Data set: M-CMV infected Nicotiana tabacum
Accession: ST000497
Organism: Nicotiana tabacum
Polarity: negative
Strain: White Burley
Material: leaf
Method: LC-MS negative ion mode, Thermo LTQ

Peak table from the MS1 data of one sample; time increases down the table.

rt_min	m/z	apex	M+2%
0.78	472.7	1.3e3	-
0.78	485.1	1.1e3	-
0.78	702.3	8.2e2	-
0.78	236.8	3.9e3	-
0.78	382.9	1.3e3	-
0.78	348.8	1.1e3	-
0.78	279.4	1.0e3	-
0.78	406.9	6.4e2	-
0.80	204.1	4.5e3	-
0.80	86.3	2.5e3	-
0.81	486.0	5.7e2	-
0.81	539.8	5.4e2	-
0.81	514.0	5.1e2	-
0.81	422.2	4.8e3	-
0.81	463.0	1.8e3	-
0.81	578.8	1.3e3	-
0.81	561.9	1.2e3	-
0.81	550.3	9.6e2	-
0.81	522.1	9.0e2	-
0.81	527.4	8.4e2	-
0.81	805.0	6.6e2	-
0.81	454.9	5.3e2	-
0.81	680.6	5.0e2	-
0.82	745.3	3.6e3	-
0.82	98.2	3.0e3	-
0.82	496.5	2.9e3	-
0.82	418.9	2.9e3	-
0.82	421.0	2.8e3	-
0.82	440.1	2.3e3	-
0.82	515.2	1.7e3	-
0.82	521.0	1.5e3	-
0.82	533.0	1.3e3	-
0.82	503.2	1.3e3	-
0.82	766.5	1.3e3	-
0.82	781.2	1.3e3	-
0.82	561.1	1.3e3	-
0.82	729.2	1.2e3	-
0.82	727.2	1.1e3	-
0.82	409.2	1.1e3	-
0.82	806.0	9.1e2	-
0.82	540.7	8.9e2	-
0.82	767.2	8.4e2	-
0.82	713.3	7.7e2	-
0.82	537.0	7.4e2	-
0.82	569.0	6.5e2	-
0.82	842.3	5.9e2	-
0.82	904.7	5.3e2	-
0.82	652.9	5.1e2	-
0.83	478.9	4.4e3	-
0.83	480.7	2.4e3	-
0.83	528.2	1.8e3	-
0.83	728.3	1.4e3	-
0.83	497.9	1.3e3	-
0.83	725.2	1.1e3	-
0.83	435.0	9.4e2	-
0.83	718.9	9.2e2	-
0.83	436.3	8.6e2	-
0.83	801.3	8.6e2	-
0.83	573.1	8.1e2	-
0.83	565.0	6.5e2	-
0.83	757.3	6.3e2	-
0.83	471.3	5.8e2	-
0.83	495.6	5.6e2	-
0.83	619.1	5.4e2	-
0.84	130.1	2.9e3	-
0.84	481.8	1.5e3	-
0.84	437.9	8.4e2	-
0.84	552.1	7.5e2	-
0.84	498.2	7.5e2	-
0.84	494.4	7.1e2	-
0.85	253.1	2.8e3	-
0.85	214.2	9.9e2	-
0.85	636.3	5.5e2	-
0.85	353.4	5.3e2	-
0.85	252.0	1.0e3	-
0.85	237.7	9.9e2	-
0.85	267.9	6.0e2	-
0.86	238.9	1.1e3	-
0.86	236.1	1.1e3	-
0.86	316.9	8.3e2	-
0.86	357.0	6.5e2	-
0.86	334.0	5.3e2	-
0.87	278.6	3.7e3	-
0.87	192.3	1.7e3	-
0.87	234.9	1.3e3	-
0.87	319.4	6.8e2	-
0.88	311.0	3.0e3	-
0.88	665.2	2.0e3	14
0.88	204.1	1.9e3	-
0.88	203.0	1.3e3	-
0.88	300.1	7.6e2	-
0.88	278.0	7.5e2	-
0.88	378.8	7.5e2	-
0.88	362.1	6.6e2	-
0.88	332.3	6.4e2	-
0.88	661.4	5.7e2	-
0.88	80.4	5.3e2	-
0.88	373.1	5.3e2	-
0.88	246.1	5.3e2	-
0.89	236.7	3.3e3	-
0.89	160.3	2.5e3	-
0.89	309.1	2.4e3	-
0.89	202.0	9.5e2	-
0.89	262.1	8.4e2	-
0.89	326.0	8.3e2	-
0.89	369.9	6.3e2	-
0.90	303.9	3.0e3	-
0.90	310.4	1.5e3	-
0.90	276.5	6.1e2	-
0.90	288.2	5.3e2	-
0.90	264.8	3.7e3	-
0.90	215.1	1.9e3	-
0.90	360.9	5.3e2	-
0.90	386.5	5.1e2	-
0.91	254.3	1.8e3	-
0.91	280.1	4.9e2	-
0.92	370.4	5.3e2	-
0.93	503.3	1.7e3	-
0.93	307.1	1.0e3	-
0.93	281.0	7.1e2	-
0.93	372.6	5.5e2	-
0.94	350.1	1.1e3	-
0.94	374.9	5.0e2	-
0.96	536.3	9.7e2	28
0.96	382.2	8.9e2	-
0.96	267.4	5.9e2	-
1.00	296.2	7.9e2	-
1.01	322.8	1.0e3	-
1.01	327.1	3.4e3	-
1.01	396.1	5.1e2	-
1.02	243.1	1.7e3	-
1.02	305.0	1.3e3	-
1.02	393.2	1.1e3	-
1.02	287.1	5.5e2	-
1.03	296.4	5.9e2	-
1.04	278.1	8.1e2	-
1.05	370.5	6.1e2	-
1.06	694.6	5.1e2	-
1.06	204.1	1.5e3	-
1.06	326.4	1.1e3	-
1.06	325.1	7.6e2	-
1.06	282.6	6.9e2	-
1.07	196.9	3.8e3	-
1.07	493.2	3.8e3	14
1.07	302.9	3.7e3	-
1.07	359.1	2.9e3	26
1.07	249.1	2.1e3	-
1.07	235.1	2.1e3	-
1.07	417.1	1.8e3	-
1.07	477.3	1.7e3	-
1.07	405.1	1.6e3	-
1.07	459.1	1.4e3	-
1.07	252.7	1.4e3	-
1.07	551.2	1.3e3	-
1.07	401.0	1.3e3	-
1.07	338.1	1.3e3	-
1.07	404.1	1.2e3	-
1.07	331.1	1.1e3	-
1.07	368.7	1.1e3	-
1.07	685.3	9.1e2	-
1.07	479.3	7.6e2	-
1.07	567.2	7.1e2	-
1.07	371.1	6.9e2	-
1.07	553.3	5.8e2	-
1.07	337.2	5.6e2	-
1.07	447.1	5.3e2	-
1.08	148.1	3.7e3	-
1.08	245.0	2.7e3	-
1.08	202.0	2.4e3	-
1.08	308.1	2.1e3	-
1.08	402.9	1.8e3	-
1.08	402.2	1.4e3	-
1.08	268.1	1.4e3	-
1.08	358.1	9.6e2	-
1.08	302.4	9.0e2	-
1.08	397.1	8.2e2	-
1.08	206.1	7.9e2	-
1.08	196.2	6.3e2	-
1.08	291.1	4.9e2	-
1.09	291.0	6.7e2	-
1.09	238.1	5.2e2	-
1.10	228.1	1.0e3	-
1.11	279.3	5.1e3	-
1.11	373.1	1.9e3	-
1.11	419.2	8.2e2	-
1.11	437.2	6.5e2	-
1.11	279.1	4.5e3	-
1.11	247.1	2.4e3	-
1.11	297.1	1.2e3	-
1.11	252.2	5.1e2	-
1.13	503.3	1.7e3	14
1.14	122.1	5.0e3	-
1.14	259.1	7.9e2	-
1.15	257.0	9.0e2	-
1.16	217.1	1.1e3	-
1.17	405.1	3.0e3	-
1.17	313.0	1.9e3	-
1.17	188.1	1.9e3	-
1.17	267.2	1.5e3	-
1.17	404.0	9.6e2	-
1.17	470.3	9.1e2	-
1.17	266.4	5.9e2	-
1.17	346.3	5.5e2	-
1.17	358.1	4.2e3	14
1.17	172.1	1.9e3	-
1.17	235.0	1.5e3	-
1.17	317.9	1.3e3	-
1.17	303.0	1.2e3	-
1.17	261.0	1.2e3	-
1.17	295.0	1.1e3	-
1.17	282.0	8.0e2	-
1.17	444.4	5.1e2	-
1.18	278.7	2.5e3	-
1.18	317.5	1.7e3	-
1.18	302.0	1.7e3	-
1.18	445.4	1.2e3	-
1.18	301.3	9.3e2	-
1.18	216.0	8.8e2	-
1.18	372.1	7.7e2	-
1.18	273.9	7.0e2	-
1.18	467.2	5.9e2	-
1.18	260.1	5.4e2	-
1.20	190.1	7.5e2	-
1.20	278.2	6.6e2	-
1.21	160.2	1.5e3	-
1.21	226.0	2.3e3	-
1.21	285.8	1.4e3	-
1.21	385.4	5.1e2	-
1.24	236.2	1.6e3	-
1.25	239.0	8.6e2	-
1.25	629.4	5.4e2	-
1.26	380.2	1.3e3	17
1.26	341.9	6.0e2	-
1.26	383.2	5.8e2	-
1.27	503.0	1.3e3	-
1.27	301.0	5.2e2	-
1.27	173.1	2.3e3	-
1.27	459.1	8.9e2	-
1.27	396.9	7.2e2	-
1.27	373.2	5.7e2	-
1.27	349.2	5.3e2	-
1.28	360.2	6.7e2	-
1.28	216.2	5.8e2	-
1.29	217.0	2.0e3	-
1.29	467.2	9.8e2	-
1.29	610.3	6.3e2	-
1.30	222.0	1.7e3	-
1.30	323.2	6.9e2	-
1.32	170.1	2.7e3	-
1.32	361.1	5.0e3	10
1.32	328.9	4.7e3	-
1.32	142.1	1.2e3	-
1.32	353.1	1.2e3	-
1.32	328.2	9.0e2	-
1.32	611.2	6.7e2	-
1.33	421.1	5.1e2	-
1.34	311.1	1.4e3	-
1.35	385.1	9.9e2	24
1.36	234.2	1.6e3	-
1.36	261.0	1.2e3	-
1.36	356.2	5.6e2	-
1.36	357.1	5.6e2	-
1.37	137.0	3.6e3	-
1.37	509.2	2.3e3	-
1.37	327.0	2.2e3	-
1.37	315.1	1.5e3	-
1.37	285.1	1.4e3	-
1.37	299.2	1.1e3	-
1.37	356.9	1.1e3	-
1.37	303.1	6.2e2	-
1.37	433.2	5.1e2	-
1.37	405.1	5.0e2	-
1.37	399.2	2.7e3	18
1.37	415.1	1.5e3	-
1.37	284.4	1.2e3	-
1.37	282.3	1.0e3	-
1.37	286.9	6.1e2	-
1.37	360.4	5.8e2	-
1.37	533.2	5.1e2	-
1.37	515.2	5.0e2	-
1.38	309.0	1.4e3	-
1.38	419.2	1.1e3	-
1.38	439.3	6.6e2	-
1.39	307.0	4.1e3	-
1.39	294.9	3.1e3	-
1.39	249.1	2.6e3	-
1.39	344.1	2.6e3	-
1.39	251.0	2.4e3	-
1.39	254.4	2.1e3	-
1.39	205.0	2.0e3	-
1.39	267.1	1.6e3	-
1.39	195.0	1.4e3	-
1.39	217.1	1.3e3	-
1.39	381.2	1.2e3	-
1.39	190.4	1.2e3	-
1.39	265.0	1.0e3	-
1.39	497.4	9.6e2	-
1.39	268.1	9.6e2	-
1.39	423.2	9.4e2	-
1.39	366.4	8.7e2	-
1.39	320.2	8.4e2	-
1.39	194.0	8.2e2	-
1.39	319.3	6.7e2	-
1.39	350.4	6.7e2	-
1.39	321.3	6.6e2	-
1.39	270.1	5.3e2	-
1.40	192.2	2.1e3	-
1.40	222.1	2.1e3	-
1.40	236.2	2.0e3	-
1.40	220.1	1.4e3	-
1.40	248.1	8.9e2	-
1.40	301.2	6.0e2	-
1.40	364.1	5.6e2	-
1.41	341.1	4.0e3	-
1.41	160.2	1.4e3	-
1.41	294.2	1.0e3	-
1.41	216.0	7.1e2	-
1.41	192.8	3.9e3	-
1.41	323.2	2.3e3	-
1.41	359.1	1.2e3	-
1.41	240.1	7.8e2	-
1.41	727.3	7.3e2	-
1.42	281.1	4.8e3	-
1.42	355.2	2.8e3	-
1.42	437.1	1.7e3	-
1.42	302.0	8.2e2	-
1.42	436.5	6.7e2	-
1.42	278.2	5.3e2	-
1.43	280.1	9.2e2	-
1.43	300.2	7.5e2	-
1.44	421.2	3.2e3	-
1.44	382.2	2.6e3	-
1.44	293.1	2.3e3	-
1.44	210.1	1.9e3	-
1.44	337.1	7.0e2	-
1.44	204.2	5.2e2	-
1.45	665.1	9.2e2	-
1.45	387.1	6.8e2	-
1.45	574.6	5.9e2	-
1.45	460.1	5.6e2	-
1.45	444.7	5.1e2	-
1.45	132.2	3.3e3	-
1.45	343.1	2.2e3	-
1.45	271.2	8.4e2	-
1.45	445.6	8.2e2	-
1.46	98.2	2.3e3	-
1.47	325.1	1.1e3	-
1.50	293.1	3.9e3	-
1.50	285.3	2.9e3	12
1.50	280.1	9.3e2	-
1.50	500.5	9.1e2	-
1.50	335.1	5.2e2	-
1.50	245.1	3.2e3	-
1.50	515.3	2.2e3	-
1.50	242.2	1.2e3	-
1.50	292.5	8.8e2	-
1.50	257.2	8.6e2	-
1.50	329.1	6.5e2	-
1.51	323.2	8.5e2	-
1.51	296.2	6.2e2	-
1.52	228.2	1.0e3	-
1.52	423.1	7.4e2	-
1.52	383.2	6.6e2	-
1.53	501.2	3.7e3	12
1.53	267.2	1.7e3	-
1.53	367.2	1.6e3	-
1.53	309.1	7.8e2	-
1.53	444.3	5.0e2	-
1.54	278.5	9.3e2	-
1.55	343.1	1.3e3	-
1.55	382.2	8.3e2	-
1.55	375.1	6.0e2	-
1.55	344.3	5.3e2	-
1.55	359.1	5.0e2	-
1.56	419.2	3.9e3	-
1.56	727.3	1.8e3	-
1.56	384.4	1.5e3	-
1.56	302.3	8.0e2	-
1.57	738.8	2.7e3	-
1.57	447.9	5.4e2	-
1.57	351.1	4.9e2	-
1.58	250.9	2.8e3	-
1.58	827.2	7.4e2	-
1.59	353.1	1.5e3	-
1.59	634.2	6.8e2	-
1.59	328.1	6.6e2	-
1.59	327.2	5.7e2	-
1.59	331.9	5.2e2	-
1.60	180.0	4.6e3	-
1.60	170.1	3.6e3	-
1.60	269.1	3.5e3	-
1.60	172.1	2.0e3	-
1.60	206.2	1.1e3	-
1.60	355.1	9.9e2	-
1.60	333.0	7.6e2	-
1.60	363.1	7.4e2	-
1.60	234.1	6.9e2	-
1.60	175.1	4.5e3	-
1.60	217.1	3.1e3	-
1.60	377.1	2.6e3	-
